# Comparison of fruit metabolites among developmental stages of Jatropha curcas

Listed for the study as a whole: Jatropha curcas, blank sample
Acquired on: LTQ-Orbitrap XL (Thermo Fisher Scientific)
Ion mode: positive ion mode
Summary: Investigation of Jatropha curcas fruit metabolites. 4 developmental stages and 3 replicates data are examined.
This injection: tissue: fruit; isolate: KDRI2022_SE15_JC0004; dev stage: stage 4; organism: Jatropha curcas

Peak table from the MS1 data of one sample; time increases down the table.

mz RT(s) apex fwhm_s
453.139 1027 3.7e4 20
168.536 1027 3.5e4 7
673.341 1029 1.4e5 9
316.061 1029 1.2e5 9
419.152 1029 1.1e5 9
421.129 1029 9.4e4 9
135.102 1029 8.5e4 39
467.134 1029 8.4e4 7
361.149 1029 8.1e4 9
1157.315 1029 6.3e4 12
160.550 1029 6.0e4 9
311.082 1029 4.5e4 7
307.102 1029 3.5e4 9
222.074 1029 3.4e4 7
404.182 1030 1.9e5 8
281.113 1032 8.2e4 10
332.149 1032 5.1e4 7
206.095 1034 3.3e5 8
205.088 1034 2.2e5 8
205.103 1034 1.5e5 8
231.171 1034 1.5e5 8
205.083 1034 1.1e5 6
803.252 1034 7.1e4 10
321.066 1034 6.5e4 8
159.092 1034 4.7e4 8
731.340 1034 3.9e4 6
487.353 1034 3.5e4 8
1305.789 1034 3.4e4 6
205.106 1035 2.3e5 8
476.261 1035 1.7e5 10
188.068 1035 1.4e5 12
205.108 1035 1.0e5 12
205.081 1035 7.7e4 6
205.085 1035 7.3e4 6
595.375 1035 6.4e4 8
130.065 1035 6.0e4 8
424.174 1035 5.8e4 5
146.060 1035 3.5e4 6
263.143 1035 3.4e4 8
649.297 1037 1.1e5 6
235.175 1037 6.8e4 19
283.119 1037 5.7e4 6
199.264 1037 3.5e4 34
300.202 1038 2.4e5 8
803.288 1038 1.9e5 7
328.233 1038 1.3e5 8
265.144 1038 1.0e5 8
283.175 1038 9.8e4 8
235.185 1038 8.0e4 110
664.172 1038 5.0e4 7
477.124 1038 4.4e4 8
427.197 1038 3.6e4 8
616.224 1040 2.5e5 9
437.144 1040 1.7e5 7
689.183 1040 8.5e4 8
597.182 1040 4.1e4 9
623.156 1040 3.5e4 7
502.119 1042 1.8e5 7
315.071 1042 1.8e5 9
485.093 1042 7.3e4 7
467.082 1042 5.2e4 10
333.082 1042 4.5e4 7
299.076 1042 4.3e4 12
204.087 1044 1.2e5 12
470.184 1044 7.9e4 7
251.034 1044 7.6e4 256
534.937 1044 4.1e4 9
1159.330 1044 3.4e4 12
269.102 1045 1.1e5 7
743.204 1045 1.0e5 12
281.113 1045 9.8e4 9
677.208 1045 8.0e4 11
694.234 1045 6.1e4 9
148.019 1045 4.2e4 256
959.100 1047 1.1e5 9
300.192 1047 4.7e4 17
1146.149 1047 4.1e4 7
556.149 1049 3.3e5 7
331.103 1049 2.9e5 7
1301.336 1049 1.0e5 9
649.114 1049 7.1e4 9
329.565 1049 6.5e4 9
399.201 1049 6.2e4 7
507.038 1049 3.6e4 15
1013.272 1051 5.2e4 11
534.546 1051 5.1e4 9
1011.093 1051 4.2e4 9
1099.487 1051 4.1e4 9
289.071 1051 3.7e4 13
1013.069 1051 3.7e4 11
225.076 1051 3.3e4 7
546.279 1053 9.7e4 38
236.059 1053 6.7e4 11
1258.158 1055 2.2e5 11
398.202 1055 1.8e5 8
273.076 1055 1.7e5 9
417.118 1055 1.2e5 9
278.114 1055 7.7e4 8
505.092 1055 6.4e4 8
346.150 1055 3.3e4 8
725.208 1057 3.8e5 9
694.235 1058 4.5e4 9
263.152 1058 4.1e4 8
659.197 1058 3.9e4 10
535.271 1058 3.3e4 61
325.149 1060 2.6e5 7
395.113 1060 1.6e5 7
117.091 1060 9.8e4 9
347.131 1060 7.1e4 7
202.565 1060 6.0e4 7
275.121 1060 5.2e4 7
1152.347 1060 5.0e4 7
1139.653 1060 4.6e4 40
349.107 1060 4.2e4 7
127.075 1060 3.3e4 9
442.758 1062 7.0e4 6
385.113 1062 4.8e4 8
234.134 1064 3.1e5 9
395.723 1064 1.2e5 8
395.973 1064 1.0e5 6
527.294 1064 6.0e4 8
817.073 1066 1.7e5 24
977.111 1066 1.4e5 9
611.161 1066 8.4e4 9
1164.159 1066 6.3e4 9
130.008 1068 3.1e5 73
1004.122 1068 1.9e5 26
320.124 1068 1.8e5 8
215.013 1068 4.4e4 15
554.051 1068 3.4e4 15
826.131 1070 3.4e5 9
639.083 1070 2.3e5 11
127.039 1070 1.4e5 25
305.066 1070 6.9e4 9
257.138 1070 6.7e4 8
1155.277 1070 6.5e4 11
879.068 1070 4.7e4 9
419.191 1070 4.3e4 15
831.087 1070 3.9e4 8
378.044 1070 3.4e4 88
799.063 1072 1.8e5 28
467.119 1072 1.1e5 9
391.161 1072 8.2e4 9
421.235 1072 7.0e4 9
430.209 1072 6.2e4 8
205.134 1073 1.3e5 9
983.064 1073 8.3e4 15
1170.112 1073 4.1e4 11
528.171 1075 7.0e4 9
545.198 1075 6.6e4 9
564.602 1075 3.5e4 26
362.181 1077 8.7e4 7
253.165 1077 7.3e4 17
270.191 1077 7.1e4 11
298.222 1077 5.8e4 13
415.198 1079 5.9e4 76
235.170 1079 3.6e4 67
295.139 1081 2.8e5 9
319.097 1081 1.7e5 9
163.060 1081 1.1e5 17
317.121 1081 8.5e4 9
187.560 1081 5.8e4 9
464.176 1081 4.7e4 13
276.171 1081 4.1e4 8
915.110 1083 1.6e5 9
1013.272 1083 7.9e4 11
160.076 1083 7.2e4 9
312.144 1083 4.3e4 8
668.110 1085 1.1e5 11
398.202 1085 9.7e4 13
320.124 1085 8.4e4 9
1102.158 1085 6.8e4 9
478.192 1085 6.1e4 9
195.065 1085 5.3e4 7
443.155 1085 5.0e4 7
137.060 1085 4.7e4 7
235.175 1088 6.9e4 43
412.202 1088 4.9e4 23
952.106 1090 6.1e4 9
563.934 1090 5.9e4 23
782.083 1090 4.0e4 8
674.336 1094 1.6e5 10
344.228 1094 1.3e5 11
362.192 1094 9.5e4 10
795.172 1094 7.8e4 12
183.065 1094 3.3e4 10
435.129 1096 2.5e5 12
583.166 1096 2.1e5 15
273.076 1096 4.7e4 10
402.594 1096 4.6e4 13
565.155 1096 3.5e4 19
652.811 1098 1.6e5 8
579.150 1100 2.4e5 10
957.085 1100 1.5e5 10
888.293 1100 1.3e5 10
213.112 1100 3.9e4 8
392.191 1100 3.7e4 10
941.229 1100 3.6e4 8
227.091 1100 3.4e4 8
1144.133 1100 3.4e4 11
